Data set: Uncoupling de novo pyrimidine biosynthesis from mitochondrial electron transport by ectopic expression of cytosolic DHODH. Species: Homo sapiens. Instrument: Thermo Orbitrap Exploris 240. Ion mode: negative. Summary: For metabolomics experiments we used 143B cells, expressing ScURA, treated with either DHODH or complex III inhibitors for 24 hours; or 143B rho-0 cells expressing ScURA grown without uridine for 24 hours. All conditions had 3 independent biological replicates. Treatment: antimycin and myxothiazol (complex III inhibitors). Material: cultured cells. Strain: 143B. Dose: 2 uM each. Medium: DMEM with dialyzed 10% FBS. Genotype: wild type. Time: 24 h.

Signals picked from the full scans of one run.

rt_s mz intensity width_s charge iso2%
713 174.957 1.2e7 6 - -
715 96.970 2.2e6 126 - -
716 60.993 4.2e8 6 - -
717 62.997 5.1e6 9 - -
719 61.997 6.7e6 4 - -
722 60.993 4.1e8 4 - -
725 60.993 4.3e8 4 1 -
725 61.997 7.1e6 8 - -
728 174.957 1.4e7 16 - -
729 60.993 4.1e8 5 1 1
733 60.993 4.2e8 7 - -
737 60.993 4.2e8 5 - -
737 174.957 1.4e7 6 - -
742 60.993 4.1e8 9 - -
742 174.957 1.5e7 6 - -
743 62.997 6.1e6 20 - -
749 60.993 4.2e8 7 - -
749 174.957 1.5e7 6 - -
749 60.993 4.1e8 6 - -
753 61.997 6.6e6 4 - -
755 60.993 4.1e8 4 1 -
755 174.957 1.6e7 10 - -
757 60.993 4.2e8 4 - -
759 60.993 4.0e8 4 - -
761 62.997 5.2e6 8 - -
763 174.957 1.5e7 5 - -
765 60.993 4.2e8 10 1 -
771 60.993 4.0e8 6 - -
773 60.993 4.1e8 4 - -
775 174.957 1.6e7 7 - -
779 60.993 4.1e8 8 1 1
780 274.882 4.4e6 92 - -
780 116.929 2.4e6 5 - -
781 60.994 3.7e6 14 - -
782 174.957 1.6e7 12 - -
785 60.993 4.1e8 6 - -
788 60.993 4.1e8 5 - -
791 60.993 4.1e8 4 - -
793 174.957 1.6e7 10 - -
793 60.993 4.0e8 7 - -
796 350.920 6.9e6 120 - -
798 60.993 4.0e8 4 1 -
803 60.993 4.1e8 7 - -
808 60.993 3.9e8 4 - -
808 60.993 3.9e8 4 - -
809 60.993 4.0e8 4 - -
810 60.993 3.9e8 5 - -
811 60.993 4.0e8 6 - -
813 174.957 1.6e7 4 - -
815 60.993 4.0e8 10 - -
817 174.957 1.6e7 4 - -
819 61.997 6.2e6 4 - -
821 60.993 4.0e8 8 1 -
827 60.993 4.0e8 3 1 -
829 60.993 4.0e8 4 - -
831 60.993 4.0e8 4 - -
834 174.957 1.5e7 15 - -
837 60.993 4.0e8 9 - -
837 116.929 2.8e6 6 - -
842 60.993 3.9e8 7 - -
843 60.993 3.9e8 7 - -
844 116.929 4.6e6 5 - -
846 62.997 5.0e6 9 - -
849 60.993 3.9e8 5 - -
849 162.960 3.3e6 4 - -
849 196.939 2.3e6 67 - -
850 188.939 3.5e6 4 - -
854 184.968 1.3e7 5 - -
856 60.993 3.6e8 5 - -
858 228.932 1.2e8 7 - -
858 162.960 7.3e7 7 - -
858 188.939 3.2e7 7 - -
858 140.978 2.2e7 7 1 -
858 60.994 5.6e6 6 - -
859 60.994 2.9e6 5 - -
862 188.939 3.8e7 4 1 -
862 60.994 3.6e6 21 - -
865 122.968 4.1e7 15 1 -
865 188.939 4.0e7 20 - -
865 206.950 2.5e7 29 - -
865 184.968 2.3e7 12 - -
865 80.012 5.1e6 19 - -
865 68.089 3.0e6 7 - -
867 228.932 1.6e8 8 - -
867 162.960 9.3e7 8 - -
867 230.936 2.8e6 27 - -
867 60.993 3.4e8 17 - -
867 648.118 2.5e6 6 - -
868 312.914 4.0e7 25 - -
868 144.975 1.0e7 14 - -
869 122.968 4.2e7 15 - -
869 100.986 3.5e7 8 - -
869 140.978 2.9e7 11 - -
869 767.412 6.0e6 16 - -
869 877.707 6.0e6 19 - -
869 838.055 5.2e6 15 - -
869 96.988 3.5e6 28 - -
870 440.860 7.1e7 23 1 -
870 718.761 4.0e7 17 1 2
870 738.756 2.2e7 17 - -
870 654.787 1.0e7 19 1 -
870 683.439 9.3e6 15 - -
870 732.091 6.6e6 11 - -
870 802.736 6.2e6 19 - -
870 480.852 5.9e6 21 - -
870 666.280 5.8e6 17 - -
870 739.258 4.7e6 15 - -
870 860.046 4.3e6 17 - -
870 758.753 4.1e6 18 - -
870 825.227 3.6e6 8 - -
870 686.777 2.9e6 16 - -
870 897.703 2.8e6 12 - -
870 754.417 2.7e6 11 - -
870 354.891 2.2e6 13 - -
871 612.796 7.5e7 19 1 3
871 506.832 4.7e7 22 1 -
871 632.792 3.2e7 18 1 -
871 546.824 3.2e7 21 1 -
871 184.968 2.3e7 14 - -
871 771.743 1.9e7 17 1 -
871 453.849 1.1e7 19 - -
871 789.403 7.0e6 17 - -
871 760.752 4.8e6 16 - -
871 652.789 4.7e6 20 1 -
871 772.244 4.4e6 16 2 -
871 311.930 4.3e6 10 - -
871 68.089 3.8e6 11 - -
871 295.405 3.0e6 18 - -
871 580.312 2.9e6 17 - -
871 792.240 2.8e6 17 2 -
871 845.222 2.7e6 8 2 -
871 205.966 2.7e6 12 - -
871 246.942 2.6e6 27 - -
871 100.002 2.4e6 11 - -
871 825.059 2.3e6 14 - -
872 400.867 2.1e8 22 - -
872 228.932 1.6e8 14 - -
872 367.881 9.0e7 20 1 -
872 347.885 8.5e7 21 1 -
872 665.778 3.5e7 18 - -
872 559.814 3.2e7 18 1 -
872 579.810 2.3e7 18 - -
872 791.738 1.4e7 18 1 -
872 368.383 8.3e6 19 2 -
872 633.294 4.8e6 17 2 -
872 402.871 3.8e6 21 - -
872 789.738 3.4e6 9 - -
872 183.984 2.8e6 19 - -
872 746.755 2.3e6 10 - -
872 377.901 2.3e6 10 - -
872 719.095 2.2e6 15 3 -
873 685.774 3.0e7 17 - -
873 166.957 1.3e7 7 - -
873 348.387 7.5e6 19 2 -
873 202.952 5.4e6 23 - -
873 707.770 4.8e6 16 1 -
873 749.761 4.3e6 17 1 -
873 560.316 4.1e6 19 2 -
873 813.734 2.6e6 18 - -
874 824.725 4.1e7 19 1 -
874 100.986 3.8e7 14 - -
874 314.900 1.3e7 19 - -
874 526.828 9.7e6 19 - -
874 401.369 9.0e6 21 - -
874 844.720 8.7e6 17 1 -
874 601.805 4.7e6 14 - -
874 484.850 4.5e6 19 - -
874 696.778 4.5e6 11 - -
874 873.377 3.6e6 13 - -
874 643.796 2.5e6 18 - -
874 780.762 2.5e6 15 - -
874 817.397 2.4e6 7 - -
875 60.993 2.9e8 3 - -
875 334.896 1.6e8 24 1 2
875 294.903 7.9e7 24 1 -
875 268.924 6.1e7 25 1 -
875 754.082 7.9e6 17 - -
875 613.298 6.1e6 19 - -
875 686.276 5.8e6 16 1 -
875 719.262 5.1e6 16 - -
875 666.781 3.8e6 18 - -
875 271.938 3.2e6 14 - -
876 162.960 9.2e7 14 - -
876 442.864 2.7e6 11 - -
877 60.993 3.1e8 4 - -
877 401.870 1.0e7 22 - -
879 60.993 3.2e8 4 - -
879 726.747 4.5e6 6 1 -
879 229.935 3.7e6 29 - -
879 724.085 2.3e6 5 - -
880 620.783 6.6e6 6 1 -
880 640.779 5.6e6 6 1 -
880 693.761 5.0e6 6 1 -
880 746.742 3.8e6 6 1 -
880 587.797 3.8e6 6 - -
880 779.730 3.0e6 6 1 -
880 832.712 2.3e6 5 1 -
880 60.993 3.5e8 4 - -
880 408.854 1.5e7 7 1 -
880 355.872 1.2e7 7 1 -
880 375.868 1.1e7 7 1 -
880 562.798 6.7e6 7 1 6
880 673.765 6.4e6 7 1 -
880 840.699 5.0e6 6 1 14
880 138.941 4.7e6 4 - -
880 567.801 4.5e6 6 1 -
880 734.735 4.2e6 6 1 -
880 648.766 3.0e6 5 1 -
880 461.836 2.4e6 6 - -
880 701.748 2.4e6 7 - -
881 60.993 3.3e8 4 - -
881 522.806 1.1e7 7 1 6
881 628.770 9.9e6 7 1 7
881 681.752 3.2e6 5 1 -
881 342.882 2.9e6 7 - -
881 575.788 2.2e6 5 - -
882 60.993 3.2e8 3 - -
882 416.841 3.2e7 7 1 6
882 350.869 2.8e7 8 1 7
882 456.834 1.6e7 7 1 7
882 383.855 3.6e6 7 1 -
882 182.931 3.1e6 5 - -
883 310.878 2.8e7 9 1 7
883 363.859 4.8e6 7 1 -
883 644.744 4.2e6 7 - -
883 578.772 3.2e6 7 - -
883 284.898 3.2e6 9 - -
884 244.906 3.5e7 13 1 7
884 472.808 7.1e6 7 1 12
884 424.828 3.6e6 7 1 -
884 200.942 3.4e6 5 - -
885 60.993 3.8e8 5 1 1
885 204.913 2.6e7 13 1 8
885 178.934 1.7e7 13 - -
885 432.815 1.4e7 8 1 12
885 538.780 5.2e6 8 - -
885 72.970 3.0e6 6 - -
885 371.846 2.8e6 6 1 -
886 326.851 1.3e7 11 1 19
886 366.843 1.2e7 11 1 14
886 61.997 5.1e6 4 - -
886 160.949 3.6e6 7 - -
886 554.754 3.3e6 10 1 35
886 156.952 3.2e6 11 - -
886 139.976 2.6e6 6 - -
887 60.993 3.8e8 3 1 1
887 138.941 1.1e7 14 1 9
887 448.789 6.4e6 9 1 16
887 488.782 3.5e6 9 1 23
888 260.880 1.5e7 12 1 15
888 342.825 5.9e6 10 1 18
888 182.931 5.8e6 9 - -
888 72.970 4.0e6 4 - -
888 200.942 3.3e6 10 - -
889 60.993 3.7e8 3 - -
889 220.887 1.7e7 11 - -
889 95.986 7.0e6 15 - -
889 382.817 5.2e6 9 - -
889 276.854 4.2e6 10 - -
889 236.861 3.0e6 9 - -
889 464.763 2.6e6 8 - -
889 222.885 2.5e6 13 - -
890 60.993 3.5e8 7 - -
890 116.960 1.0e7 6 1 9
890 160.949 3.9e6 7 - -
890 139.976 3.2e6 9 - -
891 60.993 3.8e8 3 - -
892 400.867 6.6e6 4 - -
892 72.970 3.7e6 9 - -
892 440.860 2.5e6 4 - -
893 60.993 3.7e8 4 - -
893 174.957 3.8e6 10 - -
894 122.968 6.0e6 5 - -
894 62.997 4.6e6 12 - -
894 188.939 2.7e6 8 - -
895 60.993 3.7e8 3 - -
898 60.993 3.7e8 4 - -
901 60.993 3.8e8 5 - -
901 122.968 5.6e6 7 - -
902 184.968 2.4e6 6 - -
903 60.993 3.5e8 4 - -
905 174.957 5.5e6 15 - -
905 62.997 4.9e6 12 - -
905 188.939 2.8e6 13 - -
905 140.978 2.6e6 12 - -
906 162.960 6.4e6 17 - -
907 184.968 2.6e6 5 - -
909 60.993 3.8e8 9 - -
909 184.968 2.6e6 6 - -
909 334.896 2.5e6 28 - -
910 62.997 5.2e6 20 - -
912 162.960 5.4e6 13 - -
912 196.939 2.5e6 14 - -
913 60.993 3.8e8 11 - -
913 122.968 4.7e6 15 - -
914 400.867 2.6e6 25 - -
915 100.986 5.8e6 7 - -
920 174.957 6.0e6 10 - -
922 60.993 3.8e8 4 - -
922 100.986 4.8e6 12 - -
923 60.993 3.9e8 5 - -
923 60.993 3.8e8 4 - -
925 174.957 6.0e6 6 - -
928 60.993 3.8e8 4 - -
929 174.957 7.7e6 6 - -
931 60.993 3.9e8 6 - -
935 60.993 3.9e8 4 - -
937 60.993 3.8e8 6 - -
938 174.957 7.8e6 7 - -
942 60.993 4.0e8 7 - -
948 61.997 6.5e6 4 - -
951 60.993 3.7e8 3 - -
954 174.957 9.0e6 19 - -
954 62.997 4.7e6 13 - -
956 61.997 6.7e6 3 - -
957 60.993 3.8e8 14 1 -
958 60.993 3.8e8 4 1 -
960 60.993 3.8e8 6 1 -
963 174.957 1.1e7 10 - -
964 60.993 3.8e8 4 - -
967 62.997 4.6e6 8 - -
970 60.993 3.7e8 5 1 -
972 60.993 3.9e8 7 1 -
974 174.957 1.2e7 7 - -
975 60.993 3.8e8 10 - -
975 283.264 6.7e6 493 - -
978 61.997 5.2e6 4 - -
981 60.993 3.8e8 8 - -
984 60.993 3.8e8 6 - -
986 174.957 1.3e7 12 - -
991 60.993 3.8e8 5 1 1
998 60.993 3.8e8 6 - -
1001 61.997 5.7e6 4 - -
1005 60.993 3.8e8 7 - -
1006 60.993 3.7e8 9 - -
1006 174.957 1.2e7 17 - -
1007 350.920 2.7e6 60 - -
1014 60.993 3.7e8 10 - -
1015 60.993 3.6e8 7 - -
1015 62.997 4.5e6 6 - -
1018 60.993 3.6e8 4 - -
1020 60.993 3.7e8 7 - -
1026 60.993 3.8e8 4 1 1
1026 61.996 6.2e6 11 - -
1031 60.993 3.8e6 21 - -
1033 174.957 8.5e6 6 - -
1034 60.993 3.8e8 4 1 -
1034 61.996 6.6e6 5 - -
1036 60.993 3.7e8 4 1 1
1038 174.957 7.4e6 13 - -
1040 60.993 4.0e8 7 - -
1042 60.993 4.0e8 6 - -
1050 116.929 2.3e6 4 - -
1051 60.993 4.1e8 12 - -
1059 62.997 5.4e6 27 - -
1060 60.993 4.2e8 3 - -
1061 116.929 2.4e6 4 - -
1062 60.993 4.2e8 8 - -
1062 174.957 4.8e6 10 - -
1065 60.993 4.2e8 4 - -
1069 60.993 4.1e8 6 - -
1073 60.993 4.1e8 7 1 -
1079 60.993 4.2e8 3 - -
1080 60.993 4.3e8 4 - -
1082 60.993 4.3e8 8 - -
1083 174.957 2.4e6 22 - -
1088 60.993 4.1e8 4 - -
1091 60.993 4.3e8 5 1 -
1093 60.993 4.2e8 4 1 -
1095 60.993 4.3e8 7 1 -
1100 60.993 4.4e8 7 1 1
1106 60.993 4.3e8 9 - -
1107 60.993 4.3e8 3 - -
1109 60.993 4.5e8 9 1 -
1113 60.993 4.4e8 8 - -
1117 60.993 4.3e8 8 - -
1120 60.993 4.2e8 4 - -
1122 60.993 4.3e8 6 - -
1126 60.993 4.3e8 4 - -
1127 62.997 5.8e6 39 - -
1128 60.993 4.3e8 6 - -
1129 60.993 4.3e8 5 - -
1131 60.993 4.3e8 4 - -
1134 60.993 4.3e8 3 1 -
1136 60.993 4.3e8 4 1 -
1143 60.993 4.4e8 9 1 -
1147 60.993 4.3e8 6 - -
1151 62.997 5.6e6 19 - -
1157 60.993 4.4e8 12 1 -
1164 60.993 4.5e8 11 1 -
1169 60.993 4.4e8 3 - -
1171 60.993 4.3e8 4 1 -
1173 60.993 4.4e8 10 1 -
1179 60.993 4.5e8 5 - -
1181 60.993 4.3e8 4 - -
1183 60.993 4.4e8 6 - -
1189 60.993 4.3e8 9 - -
1189 62.997 5.6e6 10 - -
1190 60.993 4.3e8 5 - -
1195 60.993 4.4e8 8 - -
